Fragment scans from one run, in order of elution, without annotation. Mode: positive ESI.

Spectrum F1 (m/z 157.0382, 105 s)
77.991[23]; 78.998[22]; 79.022[999]; 86.007[44]; 86.997[28]; 95.009[138]; 95.053[20]; 95.999[38]; 104.013[60]; 109.988[29]; 116.007[31]; 120.966[24]; 132.996[20]

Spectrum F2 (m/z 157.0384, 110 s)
79.022[999]; 80.024[82]; 86.006[111]; 86.987[28]; 95.010[46]; 104.015[113]

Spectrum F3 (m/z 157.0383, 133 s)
77.988[28]; 79.022[999]; 86.994[22]; 95.011[108]; 96.003[33]; 100.981[21]; 104.012[82]

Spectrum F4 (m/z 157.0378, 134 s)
76.999[26]; 79.022[999]; 80.023[55]; 86.008[53]; 95.014[64]; 96.001[23]; 97.011[22]; 104.016[65]; 107.000[29]; 116.006[37]; 146.009[27]

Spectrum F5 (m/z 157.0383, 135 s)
79.023[999]; 80.024[27]; 85.999[22]; 95.010[243]; 95.995[29]; 104.014[96]; 116.009[34]

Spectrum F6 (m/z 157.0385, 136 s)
79.022[999]; 80.022[21]; 85.994[20]; 86.996[63]; 95.006[107]; 97.032[20]; 99.006[27]

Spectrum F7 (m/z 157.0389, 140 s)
79.000[36]; 79.023[999]; 80.025[51]; 80.077[47]; 82.012[29]; 86.005[74]; 86.993[44]; 93.885[42]; 95.010[118]; 104.016[104]; 118.995[53]

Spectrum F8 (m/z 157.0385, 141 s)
77.988[66]; 79.022[999]; 80.030[44]; 82.011[34]; 86.004[65]; 86.995[49]; 95.010[160]; 96.006[26]; 104.015[60]; 116.004[53]; 127.077[26]

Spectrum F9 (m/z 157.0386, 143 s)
79.022[999]; 79.091[21]; 86.005[92]; 86.995[34]; 87.008[36]; 95.010[233]; 96.007[20]; 97.032[27]; 104.016[35]; 116.010[38]; 125.008[48]

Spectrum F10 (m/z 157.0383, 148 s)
79.023[999]; 86.070[31]; 86.993[62]; 95.012[201]; 104.015[46]; 120.002[30]; 139.036[50]

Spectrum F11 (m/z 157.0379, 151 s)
79.022[999]; 95.014[43]; 104.015[101]; 116.015[40]

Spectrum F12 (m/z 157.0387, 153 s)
78.995[31]; 79.023[999]; 86.002[27]; 95.010[123]; 134.989[29]; 138.984[33]

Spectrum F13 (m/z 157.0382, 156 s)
77.987[30]; 79.023[999]; 81.020[47]; 82.008[36]; 86.021[32]; 90.002[31]; 95.009[110]; 95.999[32]; 102.949[26]; 104.014[77]

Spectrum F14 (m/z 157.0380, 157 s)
79.022[999]; 80.976[20]; 81.016[35]; 82.012[23]; 95.011[110]; 96.000[25]; 104.015[66]; 116.009[67]

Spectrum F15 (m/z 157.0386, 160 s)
76.998[55]; 79.022[999]; 80.027[104]; 80.884[52]; 86.007[49]; 86.998[68]; 95.010[133]; 104.063[31]; 104.097[48]

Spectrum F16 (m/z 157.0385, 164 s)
70.894[34]; 76.996[46]; 78.999[34]; 79.022[999]; 79.953[25]; 86.992[71]; 95.006[105]; 96.000[108]; 96.067[22]; 104.014[103]; 108.010[34]; 126.008[41]

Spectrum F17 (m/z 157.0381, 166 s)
74.977[45]; 79.022[999]; 86.007[54]; 86.996[39]; 95.011[233]; 116.007[35]

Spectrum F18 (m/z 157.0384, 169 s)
74.981[42]; 79.023[999]; 86.007[44]; 95.012[71]; 103.999[30]; 104.015[66]

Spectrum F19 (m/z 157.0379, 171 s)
79.023[999]; 80.026[144]; 86.997[69]; 95.999[47]; 96.902[38]; 104.016[149]

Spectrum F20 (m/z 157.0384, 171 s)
79.022[999]; 80.019[27]; 86.004[65]; 86.996[171]; 95.010[232]; 104.017[68]

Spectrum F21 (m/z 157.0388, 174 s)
79.022[999]; 86.004[64]; 95.009[410]; 104.011[54]; 105.039[46]

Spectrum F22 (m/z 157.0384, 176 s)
79.023[999]; 86.988[82]; 95.008[132]; 104.008[52]

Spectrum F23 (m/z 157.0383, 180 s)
79.023[999]; 79.044[53]; 80.027[89]; 82.010[85]; 86.005[119]; 95.012[83]; 115.949[46]

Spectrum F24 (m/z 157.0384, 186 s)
78.496[181]; 79.022[999]; 80.026[153]; 87.494[68]; 92.510[75]; 96.505[331]; 108.494[85]; 117.499[51]

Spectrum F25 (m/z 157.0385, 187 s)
79.023[999]; 79.073[29]; 95.012[302]; 104.013[204]; 115.985[44]; 116.006[84]; 118.001[59]

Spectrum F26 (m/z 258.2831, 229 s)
145.061[89]; 170.073[76]; 171.079[122]; 189.054[170]; 244.072[62]; 258.279[999]

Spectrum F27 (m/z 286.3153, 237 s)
152.938[545]; 175.899[654]; 213.050[999]; 253.050[615]

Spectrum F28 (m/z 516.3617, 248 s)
71.086[79]; 87.043[145]; 91.053[82]; 93.072[100]; 103.039[999]; 103.071[68]; 119.055[92]; 121.065[438]; 131.069[208]; 133.087[130]; 135.080[379]; 147.078[187]; 149.095[120]; 165.091[454]; 175.094[140]; 177.093[84]; 179.105[255]; 209.117[154]; 221.116[91]; 223.131[73]; 235.118[117]; 241.144[499]; 242.143[75]; 247.205[302]; 259.204[91]; 261.222[73]; 275.238[117]; 291.231[461]; 292.236[90]; 303.232[123]; 309.174[103]; 315.177[74]; 327.177[175]; 373.185[757]; 374.189[120]; 499.327[258]

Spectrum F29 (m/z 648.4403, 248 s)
71.088[104]; 85.103[60]; 87.043[140]; 89.061[57]; 91.054[191]; 103.040[999]; 104.043[113]; 104.061[113]; 107.048[57]; 121.065[250]; 131.071[81]; 133.086[155]; 135.080[208]; 147.081[317]; 149.094[163]; 159.121[72]; 165.090[165]; 175.097[256]; 177.130[58]; 191.088[131]; 207.127[81]; 209.121[66]; 219.172[84]; 235.139[67]; 239.122[68]; 247.202[339]; 289.265[64]; 291.234[519]; 323.180[72]; 335.258[68]; 373.230[56]; 505.272[91]; 587.813[54]; 609.790[59]; 631.407[255]; 632.413[139]

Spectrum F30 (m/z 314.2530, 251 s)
104.060[16]; 116.048[21]; 131.048[32]; 132.057[57]; 132.083[14]; 136.969[14]; 144.079[17]; 146.073[19]; 155.077[10]; 158.058[10]; 159.066[57]; 161.079[10]; 162.058[10]; 172.074[14]; 173.023[36]; 173.084[486]; 174.088[131]; 177.076[12]; 186.090[212]; 187.111[13]; 188.108[12]; 200.107[18]; 227.779[21]; 228.112[16]; 243.165[11]; 262.961[17]; 284.203[12]; 314.249[999]

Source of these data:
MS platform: Maxis II HD Bruker q-TOF
Run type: standard
Study: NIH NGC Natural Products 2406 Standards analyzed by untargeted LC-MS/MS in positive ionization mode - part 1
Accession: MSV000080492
